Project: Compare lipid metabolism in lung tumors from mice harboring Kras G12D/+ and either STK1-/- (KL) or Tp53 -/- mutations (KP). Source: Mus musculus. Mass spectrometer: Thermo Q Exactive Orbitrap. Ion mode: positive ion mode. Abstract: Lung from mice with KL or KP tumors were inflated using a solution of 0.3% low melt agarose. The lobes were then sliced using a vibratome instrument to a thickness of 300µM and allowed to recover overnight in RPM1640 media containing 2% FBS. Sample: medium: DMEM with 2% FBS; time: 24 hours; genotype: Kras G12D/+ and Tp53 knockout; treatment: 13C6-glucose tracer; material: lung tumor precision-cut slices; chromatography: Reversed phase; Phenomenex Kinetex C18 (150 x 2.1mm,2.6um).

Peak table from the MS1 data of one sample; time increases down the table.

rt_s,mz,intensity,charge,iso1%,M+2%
816,800.616,4.5e6,1,48,17
816,837.732,2.6e6,1,54,-
816,860.759,1.6e6,-,-,-
816,845.722,8.8e5,-,-,-
816,794.605,7.3e5,-,-,-
816,833.710,6.8e6,-,-,-
816,908.768,3.3e6,1,89,-
816,861.681,2.3e6,-,-,-
816,650.643,1.5e6,1,54,-
817,812.696,2.6e6,-,-,-
817,835.716,1.5e6,-,-,-
817,568.529,1.1e6,-,-,-
817,647.500,1.7e6,1,64,-
817,914.852,1.1e6,-,-,-
817,807.763,1.1e6,-,-,-
818,862.743,1.2e6,-,-,-
818,834.714,3.8e6,-,-,-
818,798.681,3.5e6,1,43,22
818,906.789,1.9e6,1,53,-
818,856.722,1.5e6,-,-,-
818,862.685,1.3e6,-,-,-
819,832.240,7.2e6,1,78,56
819,595.529,3.1e6,-,-,-
819,666.584,1.9e6,1,41,-
819,620.521,1.5e6,-,-,-
819,728.639,1.5e6,1,52,-
819,848.615,1.4e6,1,49,-
819,786.691,1.3e6,1,29,-
819,827.672,1.1e6,-,-,-
819,780.671,1.0e6,-,-,-
819,806.708,9.5e5,-,-,-
819,783.573,7.0e5,-,-,-
819,793.697,3.2e6,-,-,-
819,859.726,2.8e6,1,58,-
819,617.511,2.3e6,1,35,-
819,610.591,2.3e6,1,64,-
819,705.660,2.2e6,1,48,-
819,1314.200,2.1e6,1,71,61
819,890.662,2.0e6,1,44,-
819,598.539,2.0e6,1,36,-
